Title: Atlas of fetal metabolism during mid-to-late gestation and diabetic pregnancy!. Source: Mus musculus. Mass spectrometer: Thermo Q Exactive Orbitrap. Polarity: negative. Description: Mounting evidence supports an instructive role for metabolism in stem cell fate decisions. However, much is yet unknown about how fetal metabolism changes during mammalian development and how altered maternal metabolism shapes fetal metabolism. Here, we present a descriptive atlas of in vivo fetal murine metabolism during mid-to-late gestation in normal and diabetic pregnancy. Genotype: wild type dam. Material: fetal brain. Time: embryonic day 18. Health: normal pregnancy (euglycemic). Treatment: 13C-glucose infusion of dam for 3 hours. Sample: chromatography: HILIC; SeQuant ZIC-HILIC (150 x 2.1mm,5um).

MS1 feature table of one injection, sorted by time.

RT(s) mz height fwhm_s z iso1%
1136 714.592 2.6e4 45 - -
1136 385.808 2.6e4 24 - -
1136 134.924 2.5e4 55 - -
1136 138.922 2.4e4 31 - -
1136 280.849 2.3e4 24 - -
1136 141.978 2.2e4 31 - -
1136 552.674 2.2e4 45 - -
1136 139.992 2.0e4 27 - -
1136 139.956 1.6e4 28 - -
1139 141.972 2.1e5 34 - -
1139 536.727 2.0e5 45 - -
1139 496.709 2.0e5 38 - -
1139 116.954 1.9e5 27 - -
1139 242.894 1.8e5 28 - -
1139 301.826 1.7e5 17 - -
1139 116.924 1.7e5 21 - -
1139 116.962 1.6e5 31 - -
1139 520.753 1.4e5 28 - -
1139 430.737 1.4e5 28 - -
1139 512.682 1.3e5 55 - -
1139 360.860 1.2e5 28 - -
1139 134.968 9.9e4 41 - -
1139 116.993 9.9e4 21 - -
1139 558.709 9.6e4 45 - -
1139 98.947 9.5e4 21 - -
1139 538.725 9.5e4 31 - -
1139 174.922 9.4e4 28 - -
1139 203.907 9.2e4 24 - -
1139 596.665 8.8e4 59 - -
1139 232.904 8.8e4 76 - -
1139 636.683 8.5e4 59 - -
1139 116.975 7.9e4 27 - -
1139 194.948 7.9e4 79 - -
1139 160.971 7.8e4 24 - -
1139 498.707 7.7e4 41 - -
1139 116.948 7.2e4 28 - -
1139 179.909 7.2e4 28 - -
1139 116.951 7.1e4 38 - -
1139 100.963 6.8e4 34 - -
1139 160.955 6.8e4 31 - -
1139 340.811 6.7e4 21 - -
1139 498.771 6.7e4 24 - -
1139 97.963 6.2e4 31 - -
1139 612.638 6.0e4 55 - -
1139 432.735 5.7e4 45 - -
1139 401.782 5.5e4 17 - -
1139 160.893 5.1e4 31 - -
1139 284.884 5.0e4 34 - -
1139 598.663 5.0e4 55 - -
1139 392.782 4.6e4 31 - -
1139 116.964 4.6e4 38 - -
1139 219.881 4.6e4 21 - -
1139 634.620 4.6e4 59 - -
1139 150.958 4.3e4 79 - -
1139 244.892 4.2e4 21 - -
1139 676.636 4.1e4 59 - -
1139 160.920 3.7e4 31 - -
1139 357.793 3.7e4 17 - -
1139 130.973 3.6e4 38 - -
1139 179.928 3.6e4 24 - -
1139 614.636 3.4e4 52 - -
1139 598.727 3.4e4 48 - -
1139 516.718 3.2e4 55 - -
1139 158.910 3.1e4 21 - -
1139 224.882 3.1e4 24 - -
1139 160.934 3.0e4 17 - -
1139 736.639 3.0e4 55 - -
1139 362.858 3.0e4 21 - -
1139 720.664 2.9e4 52 - -
1139 138.957 2.9e4 34 - -
1139 622.707 2.8e4 45 - -
1139 74.972 2.8e4 31 - -
1139 302.856 2.7e4 21 - -
1139 160.975 2.7e4 28 - -
1139 856.512 2.7e4 35 - -
1139 628.663 2.6e4 38 - -
1139 617.672 2.6e4 48 - -
1139 620.645 2.5e4 35 - -
1139 736.574 2.5e4 42 - -
1139 578.684 2.4e4 52 - -
1139 667.650 2.2e4 42 - -
1139 780.601 2.2e4 48 - -
1139 158.935 2.1e4 35 - -
1139 182.946 2.0e4 62 - -
1139 894.468 1.9e4 42 - -
1143 97.982 1.8e5 34 - -
1143 116.991 1.7e5 34 - -
1143 116.940 1.1e5 14 - -
1143 476.725 8.7e4 45 - -
1143 574.682 8.2e4 59 1 28
1143 156.938 8.0e4 97 - -
1143 160.941 7.6e4 38 - -
1143 658.665 7.5e4 62 - -
1143 159.005 7.4e4 38 - -
1143 674.638 7.2e4 55 - -
1143 638.681 5.5e4 55 - -
1143 119.000 5.5e4 34 - -
1143 198.896 5.3e4 28 - -
1143 161.001 5.3e4 45 - -
1143 514.680 5.0e4 55 - -
1143 72.985 4.7e4 45 - -
1143 872.487 3.7e4 21 - -
1143 586.672 3.4e4 28 - -
1143 222.019 3.3e4 93 - -
1143 198.978 3.3e4 24 - -
1143 154.965 3.1e4 24 - -
1143 678.639 3.0e4 35 - -
1143 734.576 3.0e4 52 - -
1143 698.618 2.9e4 55 - -
1143 276.894 2.6e4 28 - -
1143 500.769 2.5e4 28 - -
1143 834.532 2.3e4 52 - -
1143 95.994 2.0e4 21 - -
1143 184.987 1.9e4 202 - -
1143 778.596 1.8e4 41 - -
1143 120.960 1.7e4 24 - -
1143 640.680 1.6e4 45 - -
1146 182.955 6.1e4 72 - -
1146 160.926 5.4e4 41 - -
1146 240.862 2.4e4 24 - -
1146 144.953 2.0e4 72 - -
1146 647.641 1.8e4 34 - -
1146 720.600 1.6e4 21 - -
1149 660.663 3.6e4 45 - -
1149 517.717 3.5e4 52 - -
1149 184.934 2.4e4 35 - -
1149 697.619 2.1e4 35 - -
1153 116.963 1.0e5 52 - -
1153 72.971 3.5e4 41 - -
1153 567.695 2.8e4 55 - -
1153 497.740 1.4e4 41 - -
1157 636.651 2.3e4 45 - -
1160 182.979 2.1e4 45 - -
1160 627.664 1.7e4 31 - -
1160 527.707 1.4e4 28 - -
1164 116.992 6.6e4 17 - -
1164 712.594 3.5e4 55 - -
1164 566.695 2.8e4 48 - -
1164 812.551 1.8e4 35 - -
1164 475.728 1.5e4 21 - -
1164 716.630 1.3e4 27 - -
1167 182.954 5.9e4 174 - -
1167 505.726 1.6e4 21 - -
1167 506.725 1.3e4 17 - -
1167 850.506 1.2e4 27 - -
1167 91.029 1.2e4 62 - -
1167 245.976 1.0e4 218 - -
1171 182.896 3.7e4 123 - -
1171 650.594 2.1e4 52 - -
1171 750.550 1.4e4 28 - -
1174 524.705 2.1e4 28 - -
1174 160.926 2.0e4 27 - -
1174 87.018 1.3e4 311 - -
1174 99.006 9.3e3 41 - -
1177 116.975 3.9e4 55 - -
1177 814.549 1.0e4 24 - -
1181 396.794 2.0e4 45 - -
1181 184.953 1.6e4 31 - -
1181 470.758 1.1e4 34 - -
1181 444.778 8.9e3 21 - -
1184 183.028 3.8e4 17 - -
1184 166.050 2.5e4 48 - -
1184 340.828 2.2e4 76 - -
1184 514.707 1.6e4 31 - -
1184 185.027 1.3e4 132 - -
1184 534.707 1.3e4 24 - -
1184 143.011 9.3e3 112 - -
1187 314.849 3.7e4 41 - -
1187 336.807 2.1e4 42 - -
1187 436.786 1.3e4 21 - -
1187 161.943 1.2e4 34 - -
1187 518.733 1.2e4 24 - -
1187 496.752 1.1e4 35 - -
1187 370.803 1.1e4 27 - -
1187 269.053 1.1e4 31 - -
1191 182.896 4.3e4 28 - -
1191 294.850 2.9e4 41 - -
1191 498.735 1.9e4 48 - -
1191 403.921 1.5e4 34 - -
1191 602.671 1.4e4 41 - -
1191 184.893 1.4e4 55 - -
1191 221.889 1.2e4 28 - -
1191 303.965 1.1e4 45 - -
1191 492.741 8.9e3 17 - -
1194 182.936 5.2e4 100 - -
1194 380.821 2.3e4 31 - -
1194 272.836 1.8e4 45 - -
1194 392.772 1.4e4 31 - -
1194 354.817 1.2e4 14 - -
1198 254.861 4.6e4 41 - -
1198 382.816 4.1e4 24 - -
1198 278.876 4.0e4 28 - -
1198 298.875 3.9e4 31 - -
1198 464.761 3.8e4 24 - -
1198 376.798 2.1e4 31 - -
1198 442.767 1.8e4 35 - -
1198 266.891 1.7e4 28 - -
1198 324.854 1.5e4 28 - -
1198 256.894 1.4e4 45 - -
1198 190.890 1.3e4 38 - -
1198 482.760 1.3e4 18 - -
1198 343.957 1.3e4 21 - -
1198 103.997 1.1e4 204 - -
1198 426.806 1.0e4 14 - -
1198 466.759 1.0e4 21 - -
1198 480.779 9.4e3 28 - -
1198 420.812 8.9e3 21 - -
1201 260.878 1.6e5 28 - -
1201 304.868 5.2e4 28 - -
1201 360.823 2.9e4 28 - -
1201 320.832 2.4e4 31 - -
1201 448.787 1.9e4 25 - -
1201 364.847 1.8e4 25 - -
1201 256.862 1.6e4 25 - -
1201 280.874 1.0e4 18 - -
1201 425.903 9.7e3 21 - -
1205 326.850 6.8e4 28 - -
1205 216.930 5.7e4 35 - -
1205 210.925 4.9e4 42 - -
1205 222.909 2.7e4 32 - -
1205 344.849 2.4e4 49 - -
1205 426.794 1.6e4 25 - -
1205 192.914 1.4e4 35 - -
1205 332.864 1.2e4 46 - -
1205 409.929 1.1e4 18 - -
1205 338.843 1.1e4 24 - -
1208 270.892 3.5e4 49 - -
1208 282.902 3.3e4 42 - -
1208 366.842 2.4e4 28 - -
1208 250.917 2.3e4 60 - -
1208 287.991 1.7e4 53 - -
1208 432.813 1.7e4 25 - -
1208 306.002 1.5e4 63 - -
1208 178.902 1.4e4 215 - -
1208 196.931 1.3e4 32 - -
1208 178.932 1.3e4 32 - -
1208 410.820 1.2e4 35 - -
1208 310.884 1.2e4 46 - -
1208 328.848 1.0e4 21 - -
1208 349.991 1.0e4 46 - -
1208 316.878 9.5e3 84 - -
1208 182.941 9.1e3 42 - -
1208 264.900 9.0e3 32 - -
1208 270.904 9.0e3 14 - -
1208 466.785 8.8e3 14 - -
1208 388.851 8.7e3 170 - -
1212 244.904 1.0e5 49 - -
1212 238.888 4.8e4 56 - -
1212 310.876 4.0e4 70 - -
1212 327.983 1.9e4 53 - -
1212 174.916 1.8e4 53 - -
1212 322.870 1.4e4 60 - -
1212 240.920 1.4e4 42 - -
1212 292.874 1.3e4 35 - -
1212 330.858 9.8e3 88 - -
1215 206.910 1.8e4 46 - -
1215 304.859 1.6e4 49 - -
1215 392.832 1.3e4 67 - -
1215 393.955 1.2e4 46 - -
1215 308.881 1.0e4 25 - -
1219 370.850 1.6e4 63 - -
1223 288.894 2.6e4 146 - -
1223 240.889 1.4e4 49 - -
1226 350.868 1.9e4 53 - -
1233 74.992 5.5e4 84 - -
1233 96.958 1.3e4 235 - -
1233 171.959 1.3e4 208 - -
1233 189.957 1.2e4 149 - -
1236 182.937 3.8e4 38 - -
1236 184.989 1.5e4 115 - -
1240 182.997 2.0e4 28 - -
1240 184.951 1.5e4 46 - -
1240 505.986 9.6e3 197 - -
1247 200.956 7.1e4 160 - -
1247 78.957 1.8e4 211 - -
1247 166.060 1.2e4 67 - -
1247 358.836 9.1e3 87 - -
1250 276.900 1.8e4 176 - -
1254 140.976 8.5e4 183 - -
1254 134.984 7.2e4 160 - -
1254 234.943 3.7e4 160 - -
1254 316.891 1.3e4 174 - -
1254 352.892 1.0e4 142 - -
1261 260.922 1.1e4 163 - -
1261 294.922 9.8e3 132 - -
1261 212.961 9.1e3 114 - -
1265 120.971 1.6e5 473 - -
1265 266.928 3.4e4 153 - -
1265 158.942 2.4e4 173 - -
1265 224.914 1.7e4 173 - -
1265 184.951 1.5e4 66 - -
1265 156.947 9.8e3 132 - -
1268 166.060 1.3e4 21 - -
1268 342.871 9.0e3 90 - -
1268 264.907 9.0e3 56 - -
1271 300.915 1.5e4 160 - -
1271 354.040 1.3e4 142 - -
1271 138.981 1.3e4 215 - -
1271 234.956 1.1e4 139 - -
1271 136.960 1.1e4 166 - -
1275 178.974 2.8e4 160 - -
1275 254.930 1.9e4 143 - -
1278 154.970 3.8e4 150 - -
1278 182.997 1.5e4 66 - -
1278 298.939 9.1e3 128 - -
1282 142.961 1.7e4 160 - -
1282 255.917 1.3e4 163 - -
1285 258.947 1.5e4 149 - -
1289 160.963 2.4e4 160 - -
1289 296.881 1.8e4 205 - -
1299 154.958 4.7e4 173 - -
1299 184.951 1.5e4 76 - -
1303 182.898 2.4e4 28 - -
1306 182.955 5.2e4 42 - -
1306 183.030 2.9e4 77 - -
1306 300.903 1.8e4 149 - -
1306 165.942 1.2e4 156 - -
1310 182.993 2.2e4 114 - -
1310 252.942 2.1e4 159 - -
1310 388.028 8.9e3 128 - -
1310 322.861 8.7e3 100 - -
1313 250.946 1.7e5 176 - -
1313 75.993 1.0e4 160 - -
1316 176.940 2.4e4 156 - -
1316 194.963 2.2e4 150 - -
1316 192.974 2.1e4 149 - -
1316 288.069 2.1e4 176 - -
1316 118.950 1.8e4 180 - -
1316 76.990 1.2e4 188 - -
1316 372.875 1.0e4 166 - -
1320 184.953 1.3e4 42 - -
1320 312.909 1.3e4 139 - -
1320 125.023 9.8e3 279 - -
1320 212.974 8.9e3 119 - -
1320 258.890 8.8e3 135 - -
1323 152.982 3.1e4 153 - -
1323 276.925 1.2e4 153 - -
1327 294.910 3.4e4 170 - -
1327 152.925 1.2e4 146 - -
1327 256.915 9.8e3 132 - -
1330 251.946 1.9e4 176 - -
1330 208.952 1.1e4 146 - -
1337 172.969 2.0e5 176 - -
1337 194.951 1.1e5 163 - -
1337 243.979 2.8e4 369 - -
1337 232.948 1.9e4 139 - -
1337 234.931 1.9e4 142 - -
1337 110.034 1.6e4 135 - -
1337 166.060 1.6e4 62 - -
1337 198.948 1.3e4 163 - -
1337 328.886 1.2e4 143 - -
1337 184.989 1.1e4 21 - -
1337 105.044 1.0e4 90 - -
1341 254.918 1.1e5 173 - -
1341 83.023 4.5e4 72 - -
1341 212.949 1.9e4 153 - -
1341 292.915 1.4e4 139 - -
1341 82.028 1.3e4 173 - -
1341 268.919 1.2e4 139 - -
1341 192.918 1.2e4 149 - -
1341 173.968 1.1e4 163 - -
1341 272.916 9.2e3 83 - -
1344 90.970 2.1e5 184 - -
1344 168.959 4.4e4 153 - -
1344 182.930 2.3e4 24 - -
1344 232.936 9.0e3 169 - -
1348 256.889 2.0e4 114 - -
1348 190.917 1.4e4 146 - -
1348 101.034 8.7e3 174 - -
1351 266.037 1.0e4 142 - -
1351 118.039 8.8e3 114 - -
1354 176.934 5.5e4 163 - -
1354 134.959 4.5e4 170 - -
1354 262.906 2.4e4 135 - -
1354 188.953 2.0e4 128 - -
1354 214.932 1.9e4 142 - -
1354 182.979 1.5e4 83 - -
1354 198.916 1.1e4 132 - -
1354 240.021 1.1e4 163 - -
1358 156.941 1.9e5 156 - -
1358 140.964 1.2e5 160 1 13
1358 222.914 1.0e5 153 - -
1358 180.956 9.9e4 156 1 13
1358 74.992 7.0e4 128 - -
1358 246.929 6.4e4 156 - -
1358 114.950 4.4e4 191 - -
1358 268.070 3.6e4 149 - -
1358 148.960 3.3e4 139 - -
1358 280.904 2.6e4 145 - -
1358 158.974 2.4e4 156 - -
1358 132.983 2.3e4 135 - -
1358 172.975 1.6e4 146 - -
1358 238.947 1.6e4 142 - -
1358 284.047 1.4e4 149 - -
1358 206.936 1.2e4 149 - -
1358 112.934 1.1e4 177 - -
1358 248.926 9.9e3 146 - -
1361 122.966 1.9e5 187 - -
1361 188.938 1.3e5 180 - -
1361 184.966 1.1e5 204 - -
